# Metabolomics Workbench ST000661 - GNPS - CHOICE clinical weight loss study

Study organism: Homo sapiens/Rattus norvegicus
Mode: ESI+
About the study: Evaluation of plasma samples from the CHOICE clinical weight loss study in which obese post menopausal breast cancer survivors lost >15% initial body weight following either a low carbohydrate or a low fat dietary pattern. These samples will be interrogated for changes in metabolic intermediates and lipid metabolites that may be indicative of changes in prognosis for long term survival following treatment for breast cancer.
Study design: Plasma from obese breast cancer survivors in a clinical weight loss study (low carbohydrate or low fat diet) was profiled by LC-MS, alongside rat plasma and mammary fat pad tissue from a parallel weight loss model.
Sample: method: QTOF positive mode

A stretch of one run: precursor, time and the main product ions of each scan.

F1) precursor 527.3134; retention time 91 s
| Peak m/z | I(rel) |
| :--- | :--- |
| 104.1063 | 17 |
| 162.9490 | 4 |
| 163.0129 | 1 |
| 181.0307 | 6 |
| 184.0718 | 21 |
| 240.0995 | 6 |
| 313.2751 | 9 |
| 317.1826 | 6 |
| 426.1467 | 4 |
| 426.1627 | 5 |
| 431.1871 | 7 |
| 467.1741 | 22 |
| 468.2647 | 2 |
| 468.2876 | 6 |
| 497.7768 | 3 |
| 502.2607 | 2 |
| 502.3279 | 5 |
| 527.3157 | 100 |

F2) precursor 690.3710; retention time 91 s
| Peak m/z | I(rel) |
| :--- | :--- |
| 184.0735 | 37 |
| 478.3267 | 3 |
| 496.3409 | 100 |
| 690.3710 | 18 |

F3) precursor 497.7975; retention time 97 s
| Peak m/z | I(rel) |
| :--- | :--- |
| 86.0985 | 7 |
| 104.1087 | 22 |
| 105.1116 | 6 |
| 125.0007 | 11 |
| 166.0633 | 3 |
| 184.0737 | 100 |
| 185.0769 | 29 |
| 258.1125 | 2 |
| 314.2779 | 5 |
| 420.2592 | 2 |
| 479.3342 | 39 |
| 495.7753 | 4 |

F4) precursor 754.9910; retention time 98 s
| Peak m/z | I(rel) |
| :--- | :--- |
| 86.0952 | 1 |
| 104.1072 | 8 |
| 125.0005 | 1 |
| 184.0732 | 6 |
| 313.2665 | 1 |
| 459.2468 | 2 |
| 478.3365 | 7 |
| 496.3390 | 25 |
| 507.3274 | 2 |
| 515.8183 | 3 |
| 518.3231 | 20 |
| 701.4061 | 4 |
| 752.6155 | 2 |
| 754.9943 | 100 |

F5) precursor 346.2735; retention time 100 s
| Peak m/z | I(rel) |
| :--- | :--- |
| 105.0749 | 6 |
| 124.9708 | 9 |
| 196.0428 | 11 |
| 242.0238 | 17 |
| 253.0040 | 9 |
| 284.0251 | 34 |
| 302.0342 | 28 |
| 346.2784 | 100 |

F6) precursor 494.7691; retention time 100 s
| Peak m/z | I(rel) |
| :--- | :--- |
| 136.9414 | 10 |
| 184.0724 | 100 |
| 229.0060 | 13 |
| 464.2989 | 10 |
| 478.3104 | 39 |
| 478.3320 | 19 |

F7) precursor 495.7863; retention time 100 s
| Peak m/z | I(rel) |
| :--- | :--- |
| 104.1074 | 9 |
| 125.0003 | 6 |
| 166.0638 | 5 |
| 184.0736 | 100 |
| 258.1104 | 7 |
| 313.2720 | 16 |
| 419.2597 | 11 |
| 478.3301 | 80 |

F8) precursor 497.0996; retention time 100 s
| Peak m/z | I(rel) |
| :--- | :--- |
| 86.0986 | 7 |
| 104.1080 | 27 |
| 125.0006 | 10 |
| 166.0638 | 4 |
| 184.0740 | 100 |
| 185.0777 | 13 |
| 258.1095 | 6 |
| 313.2732 | 6 |
| 314.2788 | 4 |
| 419.2527 | 3 |
| 478.3304 | 40 |
| 479.3345 | 23 |
| 494.7707 | 4 |
| 497.0957 | 3 |

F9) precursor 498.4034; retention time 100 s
| Peak m/z | I(rel) |
| :--- | :--- |
| 86.0986 | 5 |
| 104.1087 | 28 |
| 105.1119 | 11 |
| 106.1134 | 3 |
| 125.0008 | 8 |
| 184.0738 | 100 |
| 185.0771 | 50 |
| 186.0783 | 36 |
| 314.2781 | 2 |
| 315.2816 | 6 |
| 421.2617 | 3 |
| 478.3287 | 2 |
| 480.3354 | 58 |
| 496.7745 | 7 |

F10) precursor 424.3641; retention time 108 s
| Peak m/z | I(rel) |
| :--- | :--- |
| 57.0742 | 3 |
| 85.0276 | 4 |
| 89.0626 | 13 |
| 133.0838 | 14 |
| 149.0172 | 2 |
| 149.0246 | 7 |
| 155.0120 | 14 |
| 195.0357 | 11 |
| 230.2503 | 16 |
| 239.1517 | 11 |
| 282.1757 | 3 |
| 407.2515 | 25 |
| 407.3381 | 100 |
| 424.3669 | 29 |

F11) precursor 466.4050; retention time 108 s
| Peak m/z | I(rel) |
| :--- | :--- |
| 89.0606 | 3 |
| 133.0993 | 11 |
| 425.1978 | 13 |
| 448.3587 | 4 |
| 449.3509 | 13 |
| 449.3865 | 100 |

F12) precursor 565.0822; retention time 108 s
| Peak m/z | I(rel) |
| :--- | :--- |
| 116.9679 | 5 |
| 195.0351 | 32 |
| 268.9487 | 4 |
| 310.9998 | 2 |
| 329.0078 | 15 |
| 353.0416 | 5 |
| 371.0554 | 100 |
| 565.0838 | 7 |

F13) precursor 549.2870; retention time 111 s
| Peak m/z | I(rel) |
| :--- | :--- |
| 59.0642 | 21 |
| 146.9805 | 2 |
| 151.9096 | 2 |
| 184.0729 | 22 |
| 185.0783 | 5 |
| 195.0390 | 1 |
| 229.0096 | 3 |
| 339.2878 | 5 |
| 339.3030 | 3 |
| 435.1655 | 3 |
| 485.2696 | 14 |
| 485.2985 | 1 |
| 489.2406 | 3 |
| 490.2288 | 2 |
| 504.3397 | 2 |
| 531.3953 | 2 |
| 547.5671 | 2 |
| 549.2870 | 100 |

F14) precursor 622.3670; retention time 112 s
| Peak m/z | I(rel) |
| :--- | :--- |
| 125.0017 | 2 |
| 162.9428 | 2 |
| 184.0726 | 100 |
| 322.2159 | 5 |
| 427.0219 | 3 |
| 428.0228 | 7 |
| 459.2122 | 7 |
| 496.3301 | 2 |
| 506.2825 | 4 |
| 560.2968 | 13 |
| 562.3068 | 14 |
| 604.0433 | 6 |
| 604.3912 | 3 |

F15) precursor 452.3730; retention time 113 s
| Peak m/z | I(rel) |
| :--- | :--- |
| 59.0624 | 2 |
| 85.0320 | 2 |
| 183.0428 | 2 |
| 229.0057 | 3 |
| 258.2808 | 5 |
| 321.2140 | 3 |
| 331.0930 | 3 |
| 344.2042 | 2 |
| 400.6956 | 5 |
| 407.3430 | 4 |
| 408.1206 | 1 |
| 431.7715 | 6 |
| 435.1705 | 17 |
| 452.3734 | 100 |

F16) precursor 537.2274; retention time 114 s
| Peak m/z | I(rel) |
| :--- | :--- |
| 148.8898 | 1 |
| 195.0348 | 2 |
| 232.9832 | 9 |
| 281.0522 | 1 |
| 282.0664 | 2 |
| 319.1898 | 3 |
| 343.1946 | 54 |
| 343.2264 | 2 |
| 435.1798 | 4 |
| 436.1785 | 4 |
| 477.1862 | 41 |
| 492.2418 | 3 |
| 495.1910 | 1 |
| 495.2192 | 1 |
| 537.2242 | 100 |

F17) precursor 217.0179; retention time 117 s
| Peak m/z | I(rel) |
| :--- | :--- |
| 98.9837 | 10 |
| 158.0108 | 2 |
| 217.0174 | 100 |

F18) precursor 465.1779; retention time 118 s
| Peak m/z | I(rel) |
| :--- | :--- |
| 112.9982 | 8 |
| 117.0128 | 8 |
| 147.0172 | 6 |
| 195.0372 | 20 |
| 213.0514 | 48 |
| 217.0180 | 32 |
| 228.9989 | 15 |
| 259.0125 | 79 |
| 342.0186 | 13 |
| 377.0908 | 28 |
| 409.1302 | 5 |
| 433.1609 | 15 |
| 465.1810 | 100 |

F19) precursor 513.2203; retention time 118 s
| Peak m/z | I(rel) |
| :--- | :--- |
| 148.8893 | 3 |
| 184.0726 | 4 |
| 232.9831 | 20 |
| 250.9913 | 6 |
| 319.1964 | 11 |
| 393.1818 | 4 |
| 457.1534 | 100 |
| 513.2223 | 100 |

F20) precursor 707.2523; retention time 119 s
| Peak m/z | I(rel) |
| :--- | :--- |
| 217.0172 | 5 |
| 232.9826 | 4 |
| 324.9053 | 6 |
| 427.0131 | 53 |
| 445.0260 | 3 |
| 457.1521 | 82 |
| 511.3599 | 2 |
| 513.2189 | 42 |
| 513.3665 | 3 |
| 603.1895 | 4 |
| 707.2523 | 100 |

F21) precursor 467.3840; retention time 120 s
| Peak m/z | I(rel) |
| :--- | :--- |
| 59.0641 | 39 |
| 59.0910 | 2 |
| 89.1036 | 2 |
| 165.0306 | 4 |
| 195.0352 | 3 |
| 213.1887 | 3 |
| 407.2580 | 7 |
| 450.3562 | 7 |
| 467.3853 | 100 |

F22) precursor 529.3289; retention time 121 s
| Peak m/z | I(rel) |
| :--- | :--- |
| 86.0984 | 2 |
| 104.1084 | 14 |
| 162.9482 | 4 |
| 236.9827 | 2 |
| 240.0981 | 2 |
| 316.9518 | 2 |
| 327.2885 | 3 |
| 357.1863 | 2 |
| 445.2051 | 6 |
| 473.1216 | 3 |
| 473.1482 | 3 |
| 489.2339 | 2 |
| 492.2775 | 6 |
| 492.3439 | 9 |
| 492.3671 | 3 |
| 492.3939 | 3 |
| 499.7926 | 9 |
| 529.3297 | 100 |

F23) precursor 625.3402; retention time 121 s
| Peak m/z | I(rel) |
| :--- | :--- |
| 184.0741 | 6 |
| 195.0358 | 14 |
| 217.0190 | 53 |
| 237.0801 | 11 |
| 429.9492 | 6 |
| 431.1123 | 9 |
| 431.3134 | 100 |
| 543.2219 | 7 |
| 548.3199 | 7 |
| 625.3494 | 97 |

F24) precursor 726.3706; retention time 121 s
| Peak m/z | I(rel) |
| :--- | :--- |
| 184.0723 | 2 |
| 473.2675 | 19 |
| 473.2966 | 4 |
| 532.3416 | 100 |
| 706.2899 | 3 |
| 726.3688 | 16 |

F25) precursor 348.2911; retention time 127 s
| Peak m/z | I(rel) |
| :--- | :--- |
| 61.0308 | 4 |
| 177.1677 | 12 |
| 201.0397 | 9 |
| 307.1940 | 19 |
| 307.2110 | 11 |
| 307.2233 | 5 |
| 313.2883 | 27 |
| 348.2939 | 100 |

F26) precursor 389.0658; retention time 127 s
| Peak m/z | I(rel) |
| :--- | :--- |
| 116.9683 | 33 |
| 134.9789 | 4 |
| 152.9881 | 3 |
| 195.0361 | 100 |
| 371.0542 | 16 |
| 389.0662 | 5 |

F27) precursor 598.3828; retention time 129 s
| Peak m/z | I(rel) |
| :--- | :--- |
| 86.0986 | 1 |
| 104.1075 | 5 |
| 162.9466 | 1 |
| 184.0723 | 16 |
| 192.9572 | 1 |
| 240.0965 | 3 |
| 257.9955 | 1 |
| 355.1215 | 1 |
| 403.1899 | 1 |
| 447.2238 | 2 |
| 459.2202 | 3 |
| 494.1228 | 1 |
| 506.2855 | 3 |
| 562.3089 | 1 |
| 562.3262 | 1 |
| 580.3838 | 6 |
| 580.4031 | 1 |
| 598.3860 | 100 |

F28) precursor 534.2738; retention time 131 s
| Peak m/z | I(rel) |
| :--- | :--- |
| 125.0009 | 7 |
| 184.0743 | 27 |
| 244.9976 | 5 |
| 245.0101 | 2 |
| 279.1168 | 3 |
| 321.0305 | 9 |
| 335.1744 | 3 |
| 377.0927 | 25 |
| 433.1553 | 100 |
| 475.2754 | 4 |
| 478.2120 | 4 |
| 489.2195 | 6 |
| 534.2757 | 70 |

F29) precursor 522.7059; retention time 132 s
| Peak m/z | I(rel) |
| :--- | :--- |
| 86.0966 | 4 |
| 104.1058 | 18 |
| 124.9997 | 7 |
| 166.0592 | 4 |
| 184.0735 | 100 |
| 258.1133 | 2 |
| 464.3218 | 3 |
| 504.3478 | 41 |
| 520.7303 | 9 |

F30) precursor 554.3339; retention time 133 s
| Peak m/z | I(rel) |
| :--- | :--- |
| 104.1090 | 11 |
| 125.0008 | 5 |
| 184.0701 | 3 |
| 184.0816 | 3 |
| 203.0087 | 22 |
| 267.0010 | 4 |
| 371.1046 | 45 |
| 453.1783 | 26 |
| 453.2139 | 14 |
| 471.1902 | 27 |
| 496.3210 | 10 |
| 496.3414 | 15 |
| 554.3350 | 100 |

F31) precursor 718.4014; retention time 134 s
| Peak m/z | I(rel) |
| :--- | :--- |
| 184.0729 | 31 |
| 506.3615 | 3 |
| 524.3717 | 100 |
| 718.4012 | 24 |

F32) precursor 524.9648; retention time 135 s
| Peak m/z | I(rel) |
| :--- | :--- |
| 86.0988 | 4 |
| 124.9997 | 8 |
| 184.0734 | 100 |
| 506.3606 | 9 |

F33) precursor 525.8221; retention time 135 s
| Peak m/z | I(rel) |
| :--- | :--- |
| 86.0970 | 3 |
| 125.0003 | 7 |
| 184.0733 | 100 |
| 185.0767 | 27 |
| 507.3666 | 8 |

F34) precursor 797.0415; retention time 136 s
| Peak m/z | I(rel) |
| :--- | :--- |
| 104.1082 | 2 |
| 184.0741 | 7 |
| 330.0277 | 2 |
| 341.2960 | 2 |
| 386.0615 | 1 |
| 487.2850 | 3 |
| 490.3167 | 5 |
| 501.1881 | 2 |
| 506.3560 | 4 |
| 506.3838 | 1 |
| 524.3713 | 7 |
| 535.3555 | 2 |
| 546.3540 | 14 |
| 603.0137 | 1 |
| 603.0353 | 1 |
| 603.0469 | 1 |
| 794.5040 | 2 |
| 797.0450 | 100 |

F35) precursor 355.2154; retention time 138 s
| Peak m/z | I(rel) |
| :--- | :--- |
| 81.0725 | 3 |
| 95.0872 | 3 |
| 119.0892 | 2 |
| 123.1150 | 3 |
| 147.1202 | 2 |
| 161.1336 | 2 |
| 245.2278 | 9 |
| 263.2390 | 8 |
| 295.1958 | 100 |
| 296.1957 | 4 |
| 313.2059 | 13 |
| 313.2361 | 2 |
| 337.2803 | 4 |
| 355.2179 | 6 |

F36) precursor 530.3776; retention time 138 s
| Peak m/z | I(rel) |
| :--- | :--- |
| 86.0977 | 2 |
| 104.1086 | 3 |
| 148.8882 | 1 |
| 161.0175 | 2 |
| 232.9827 | 11 |
| 250.9944 | 1 |
| 291.2904 | 1 |
| 341.3060 | 10 |
| 347.3153 | 4 |
| 427.2821 | 3 |
| 453.3055 | 1 |
| 469.8500 | 1 |
| 471.3074 | 37 |
| 489.2237 | 38 |
| 507.2324 | 2 |
| 507.2502 | 1 |
| 530.3804 | 100 |

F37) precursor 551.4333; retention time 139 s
| Peak m/z | I(rel) |
| :--- | :--- |
| 104.1102 | 3 |
| 125.0013 | 7 |
| 184.0725 | 100 |
| 185.0770 | 28 |
| 232.9816 | 3 |
| 295.1956 | 53 |
| 313.2028 | 5 |
| 341.3008 | 6 |
| 487.2756 | 34 |
| 489.2223 | 4 |
| 491.2216 | 14 |
| 493.4026 | 4 |
| 506.3557 | 7 |
| 507.3624 | 12 |
| 521.2692 | 8 |
| 533.3826 | 10 |
| 546.3732 | 3 |
| 551.4376 | 20 |

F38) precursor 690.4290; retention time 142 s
| Peak m/z | I(rel) |
| :--- | :--- |
| 104.1118 | 1 |
| 184.0736 | 22 |
| 459.2166 | 3 |
| 496.3524 | 1 |
| 496.3807 | 1 |
| 505.4002 | 2 |
| 510.7719 | 11 |
| 524.3657 | 6 |
| 524.3837 | 2 |
| 562.3264 | 9 |
| 690.4368 | 100 |

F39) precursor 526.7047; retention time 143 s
| Peak m/z | I(rel) |
| :--- | :--- |
| 60.0836 | 2 |
| 86.0982 | 6 |
| 87.1015 | 2 |
| 104.1083 | 27 |
| 105.1112 | 10 |
| 106.1131 | 3 |
| 125.0003 | 8 |
| 166.0632 | 2 |
| 184.0738 | 100 |
| 185.0766 | 48 |
| 186.0779 | 33 |
| 342.3103 | 3 |
| 343.3127 | 6 |
| 449.2959 | 3 |
| 506.3629 | 2 |
| 508.3683 | 63 |
| 524.7150 | 7 |

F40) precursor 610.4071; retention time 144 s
| Peak m/z | I(rel) |
| :--- | :--- |
| 71.0752 | 4 |
| 86.0978 | 47 |
| 87.1003 | 12 |
| 104.1074 | 4 |
| 125.0004 | 2 |
| 184.0732 | 48 |
| 186.0789 | 3 |
| 198.0880 | 3 |
| 221.0829 | 2 |
| 281.0489 | 2 |
| 355.0700 | 9 |
| 506.3550 | 5 |
| 524.3751 | 9 |
| 538.3809 | 5 |
| 539.3926 | 21 |
| 592.2847 | 5 |
| 608.5341 | 2 |
| 610.4091 | 100 |

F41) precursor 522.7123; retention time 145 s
| Peak m/z | I(rel) |
| :--- | :--- |
| 104.1073 | 7 |
| 125.0024 | 12 |
| 184.0740 | 100 |
| 504.3571 | 19 |

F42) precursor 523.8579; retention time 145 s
| Peak m/z | I(rel) |
| :--- | :--- |
| 104.1083 | 8 |
| 124.9999 | 6 |
| 166.0645 | 2 |
| 184.0741 | 87 |
| 258.1117 | 11 |
| 341.3086 | 10 |
| 447.2891 | 7 |
| 506.3633 | 100 |

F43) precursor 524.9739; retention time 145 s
| Peak m/z | I(rel) |
| :--- | :--- |
| 86.0986 | 7 |
| 104.1087 | 22 |
| 125.0004 | 10 |
| 166.0632 | 3 |
| 184.0741 | 100 |
| 258.1106 | 3 |
| 341.3062 | 8 |
| 447.2866 | 3 |
| 506.3626 | 39 |
| 507.3654 | 2 |
| 522.7133 | 5 |

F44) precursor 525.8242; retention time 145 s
| Peak m/z | I(rel) |
| :--- | :--- |
| 86.0984 | 6 |
| 104.1085 | 22 |
| 105.1115 | 6 |
| 125.0006 | 10 |
| 166.0625 | 2 |
| 184.0743 | 100 |
| 185.0767 | 28 |
| 258.1118 | 2 |
| 342.3089 | 6 |
| 448.2919 | 3 |
| 507.3651 | 43 |
| 523.7202 | 4 |

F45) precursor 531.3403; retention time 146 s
| Peak m/z | I(rel) |
| :--- | :--- |
| 104.1086 | 28 |
| 342.3112 | 35 |
| 427.2743 | 18 |
| 428.3071 | 18 |
| 471.3098 | 6 |
| 472.3060 | 100 |
| 531.3367 | 7 |

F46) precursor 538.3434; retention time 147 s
| Peak m/z | I(rel) |
| :--- | :--- |
| 86.0979 | 10 |
| 104.1090 | 4 |
| 124.9987 | 6 |
| 184.0731 | 100 |
| 186.0374 | 2 |
| 198.0895 | 11 |
| 281.0515 | 4 |
| 520.3749 | 14 |
| 521.1388 | 3 |
| 538.3498 | 60 |

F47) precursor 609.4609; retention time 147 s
| Peak m/z | I(rel) |
| :--- | :--- |
| 71.0752 | 1 |
| 86.0978 | 17 |
| 104.1094 | 1 |
| 184.0737 | 6 |
| 185.0779 | 1 |
| 198.0891 | 2 |
| 493.3020 | 1 |
| 538.3905 | 8 |
| 607.5298 | 1 |
| 609.4607 | 100 |

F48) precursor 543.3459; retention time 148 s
| Peak m/z | I(rel) |
| :--- | :--- |
| 86.0984 | 1 |
| 104.1078 | 11 |
| 162.9465 | 2 |
| 184.0735 | 1 |
| 236.9827 | 1 |
| 240.0990 | 2 |
| 316.9503 | 2 |
| 323.2259 | 1 |
| 341.3061 | 4 |
| 447.2167 | 2 |
| 447.2882 | 1 |
| 459.2184 | 4 |
| 503.2485 | 1 |
| 504.8055 | 1 |
| 506.2961 | 4 |
| 506.3618 | 15 |
| 513.8097 | 7 |
| 543.3467 | 100 |

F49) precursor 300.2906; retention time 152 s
| Peak m/z | I(rel) |
| :--- | :--- |
| 59.0661 | 11 |
| 109.1039 | 23 |
| 130.9494 | 26 |
| 259.0681 | 84 |
| 283.1887 | 100 |
| 283.2634 | 38 |

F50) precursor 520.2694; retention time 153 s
| Peak m/z | I(rel) |
| :--- | :--- |
| 136.9303 | 9 |
| 147.0210 | 9 |
| 184.0705 | 24 |
| 192.9584 | 8 |
| 195.0345 | 4 |
| 310.3068 | 4 |
| 321.0337 | 33 |
| 341.3014 | 15 |
| 377.0919 | 46 |
| 403.2049 | 4 |
| 433.1537 | 25 |
| 459.2198 | 76 |
| 477.2244 | 9 |
| 479.2030 | 59 |
| 497.2204 | 4 |
| 502.2975 | 9 |
| 503.2344 | 66 |
| 520.2715 | 100 |

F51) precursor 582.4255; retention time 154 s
| Peak m/z | I(rel) |
| :--- | :--- |
| 104.1084 | 3 |
| 184.0736 | 11 |
| 506.3625 | 7 |
| 524.3726 | 100 |
| 582.4235 | 11 |

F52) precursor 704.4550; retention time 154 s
| Peak m/z | I(rel) |
| :--- | :--- |
| 116.9681 | 1 |
| 184.0743 | 21 |
| 195.0404 | 2 |
| 510.3581 | 1 |
| 510.3884 | 2 |
| 521.3471 | 1 |
| 521.3874 | 2 |
| 541.2189 | 1 |
| 584.3052 | 1 |
| 644.3270 | 12 |
| 644.3789 | 1 |
| 660.4381 | 17 |
| 686.4308 | 6 |
| 686.4506 | 14 |
| 704.4495 | 100 |

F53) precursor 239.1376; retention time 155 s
| Peak m/z | I(rel) |
| :--- | :--- |
| 84.0807 | 11 |
| 85.0408 | 7 |
| 105.0342 | 47 |
| 110.0202 | 8 |
| 116.9698 | 8 |
| 127.0518 | 69 |
| 127.0893 | 13 |
| 128.0332 | 18 |
| 152.0699 | 24 |
| 154.1024 | 39 |
| 155.0476 | 14 |
| 155.0930 | 22 |
| 163.0768 | 49 |
| 169.0943 | 15 |
| 170.0826 | 65 |
| 197.0945 | 100 |

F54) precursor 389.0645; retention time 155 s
| Peak m/z | I(rel) |
| :--- | :--- |
| 116.9688 | 33 |
| 134.9781 | 4 |
| 152.9895 | 2 |
| 195.0365 | 100 |
| 371.0561 | 17 |
| 389.0671 | 5 |

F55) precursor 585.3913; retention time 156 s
| Peak m/z | I(rel) |
| :--- | :--- |
| 116.9663 | 2 |
| 163.1074 | 4 |
| 164.1153 | 2 |
| 195.0382 | 9 |
| 219.1739 | 60 |
| 220.1779 | 79 |
| 221.1806 | 30 |
| 223.8751 | 2 |
| 314.9845 | 3 |
| 391.0684 | 2 |
| 455.2455 | 2 |
| 525.2115 | 5 |
| 527.3912 | 3 |
| 543.2443 | 2 |
| 585.3916 | 100 |

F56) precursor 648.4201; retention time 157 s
| Peak m/z | I(rel) |
| :--- | :--- |
| 104.1081 | 1 |
| 184.0726 | 28 |
| 382.1575 | 2 |
| 465.3612 | 1 |
| 532.2551 | 1 |
| 532.2990 | 1 |
| 581.2697 | 1 |
| 588.2334 | 1 |
| 588.3190 | 1 |
| 588.3470 | 2 |
| 619.1614 | 3 |
| 637.2966 | 1 |
| 646.3679 | 1 |
| 648.4235 | 100 |

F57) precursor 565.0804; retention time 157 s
| Peak m/z | I(rel) |
| :--- | :--- |
| 116.9667 | 3 |
| 195.0363 | 25 |
| 268.9539 | 4 |
| 310.9964 | 8 |
| 329.0074 | 13 |
| 353.0418 | 2 |
| 371.0547 | 100 |
| 565.0856 | 7 |

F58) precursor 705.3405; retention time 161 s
| Peak m/z | I(rel) |
| :--- | :--- |
| 69.0472 | 19 |
| 69.0675 | 1 |
| 184.0775 | 2 |
| 262.0810 | 1 |
| 348.6548 | 1 |
| 542.2241 | 2 |
| 583.2508 | 2 |
| 608.3257 | 1 |
| 645.2353 | 5 |
| 645.3186 | 10 |
| 645.3505 | 4 |
| 659.2816 | 3 |
| 660.3016 | 2 |
| 663.3336 | 3 |
| 664.2495 | 1 |
| 664.2756 | 4 |
| 675.2748 | 8 |
| 705.3430 | 100 |

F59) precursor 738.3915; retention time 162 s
| Peak m/z | I(rel) |
| :--- | :--- |
| 100.1136 | 1 |
| 102.0926 | 11 |
| 102.1292 | 3 |
| 337.0348 | 1 |
| 525.1750 | 4 |
| 544.3349 | 1 |
| 581.2421 | 26 |
| 637.3029 | 44 |
| 659.2784 | 2 |
| 659.2964 | 4 |
| 678.2761 | 2 |
| 716.2621 | 1 |
| 720.2939 | 5 |
| 736.2812 | 2 |
| 738.3906 | 100 |

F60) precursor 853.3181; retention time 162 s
| Peak m/z | I(rel) |
| :--- | :--- |
| 217.0175 | 31 |
| 659.2865 | 63 |
| 853.3162 | 100 |

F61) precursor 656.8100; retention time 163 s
| Peak m/z | I(rel) |
| :--- | :--- |
| 337.0194 | 2 |
| 470.1201 | 3 |
| 525.1743 | 10 |
| 525.1972 | 2 |
| 526.1847 | 2 |
| 527.1870 | 8 |
| 581.2434 | 39 |
| 582.2495 | 6 |
| 583.2512 | 28 |
| 635.3318 | 2 |
| 637.3069 | 100 |
| 639.3105 | 89 |
| 648.2938 | 4 |
| 654.3343 | 13 |
| 656.8105 | 23 |

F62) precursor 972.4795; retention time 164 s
| Peak m/z | I(rel) |
| :--- | :--- |
| 581.2438 | 13 |
| 637.3057 | 100 |
| 654.3359 | 29 |
| 972.4827 | 30 |

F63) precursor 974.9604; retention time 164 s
| Peak m/z | I(rel) |
| :--- | :--- |
| 337.0244 | 4 |
| 581.2393 | 19 |
| 581.2603 | 6 |
| 582.2103 | 6 |
| 637.3015 | 100 |
| 643.3211 | 10 |
| 654.3123 | 5 |
| 655.3177 | 3 |
| 659.2920 | 97 |
| 974.9544 | 93 |

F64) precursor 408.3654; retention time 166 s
| Peak m/z | I(rel) |
| :--- | :--- |
| 57.0747 | 3 |
| 89.0610 | 6 |
| 133.0862 | 8 |
| 177.1131 | 2 |
| 195.0370 | 6 |
| 195.1224 | 12 |
| 214.1555 | 2 |
| 251.0444 | 2 |
| 309.2086 | 3 |
| 348.2301 | 10 |
| 366.2397 | 3 |
| 367.2559 | 2 |
| 391.2007 | 2 |
| 391.3419 | 100 |
| 408.3683 | 26 |

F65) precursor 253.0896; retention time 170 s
| Peak m/z | I(rel) |
| :--- | :--- |
| 59.0640 | 41 |
| 88.9382 | 3 |
| 114.9523 | 3 |
| 116.9682 | 76 |
| 134.9782 | 6 |
| 152.9892 | 3 |
| 195.0358 | 100 |
| 253.0879 | 8 |

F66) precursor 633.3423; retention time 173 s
| Peak m/z | I(rel) |
| :--- | :--- |
| 59.0639 | 11 |
| 497.1393 | 5 |
| 498.1477 | 60 |
| 501.1410 | 16 |
| 529.0092 | 3 |
| 555.1425 | 8 |
| 556.1723 | 10 |
| 560.1401 | 3 |
| 560.1602 | 3 |
| 571.1779 | 69 |
| 573.1561 | 8 |
| 573.1821 | 7 |
| 615.1725 | 18 |
| 616.1419 | 4 |
| 616.1790 | 29 |
| 616.1982 | 19 |
| 618.1619 | 5 |
| 633.3479 | 100 |

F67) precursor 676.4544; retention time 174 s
| Peak m/z | I(rel) |
| :--- | :--- |
| 184.0720 | 12 |
| 557.1658 | 5 |
| 616.1777 | 100 |
| 618.1855 | 4 |
| 676.4515 | 52 |

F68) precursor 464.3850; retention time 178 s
| Peak m/z | I(rel) |
| :--- | :--- |
| 59.0647 | 12 |
| 195.0342 | 10 |
| 341.0252 | 3 |
| 404.3577 | 2 |
| 429.0937 | 6 |
| 464.3875 | 100 |

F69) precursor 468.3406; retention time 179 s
| Peak m/z | I(rel) |
| :--- | :--- |
| 59.0643 | 6 |
| 232.9779 | 4 |
| 407.3045 | 10 |
| 425.2976 | 31 |
| 427.1614 | 11 |
| 433.3587 | 5 |
| 450.3322 | 12 |
| 451.3816 | 6 |
| 468.3424 | 100 |

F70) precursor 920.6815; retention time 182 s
| Peak m/z | I(rel) |
| :--- | :--- |
| 133.0906 | 43 |
| 184.0738 | 70 |
| 185.0793 | 22 |
| 357.3328 | 23 |
| 484.3819 | 35 |
| 664.4532 | 42 |
| 735.4600 | 33 |
| 745.4014 | 33 |
| 884.5370 | 60 |
| 902.5058 | 36 |
| 902.5338 | 42 |
| 902.5535 | 85 |
| 903.6495 | 64 |
| 903.6685 | 100 |
| 903.7220 | 73 |
| 906.5594 | 24 |

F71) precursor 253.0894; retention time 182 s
| Peak m/z | I(rel) |
| :--- | :--- |
| 59.0640 | 43 |
| 88.9383 | 3 |
| 114.9525 | 4 |
| 116.9688 | 77 |
| 134.9792 | 6 |
| 152.9893 | 3 |
| 195.0361 | 100 |
| 253.0901 | 8 |

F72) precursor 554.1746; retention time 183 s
| Peak m/z | I(rel) |
| :--- | :--- |
| 73.0488 | 2 |
| 207.0316 | 19 |
| 223.0634 | 30 |
| 266.9963 | 17 |
| 281.0507 | 28 |
| 297.0825 | 9 |
| 299.0660 | 7 |
| 341.0174 | 9 |
| 355.0684 | 74 |
| 355.0948 | 9 |
| 371.1002 | 100 |
| 390.9743 | 8 |
| 429.0824 | 2 |
| 503.1017 | 4 |
| 537.1467 | 4 |
| 554.1777 | 25 |

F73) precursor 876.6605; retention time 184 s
| Peak m/z | I(rel) |
| :--- | :--- |
| 89.0613 | 1 |
| 133.0879 | 1 |
| 177.1144 | 1 |
| 184.0717 | 7 |
| 357.3347 | 2 |
| 575.4935 | 2 |
| 575.5251 | 1 |
| 576.4967 | 2 |
| 577.5138 | 17 |
| 578.5162 | 3 |
| 579.5276 | 6 |
| 602.5143 | 3 |
| 603.5306 | 11 |
| 817.4431 | 3 |
| 858.5794 | 15 |
| 859.6451 | 8 |
| 873.8679 | 1 |
| 876.6629 | 100 |

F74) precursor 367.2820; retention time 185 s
| Peak m/z | I(rel) |
| :--- | :--- |
| 59.0635 | 55 |
| 59.0708 | 17 |
| 84.0845 | 18 |
| 102.0938 | 10 |
| 173.0752 | 26 |
| 309.0457 | 100 |
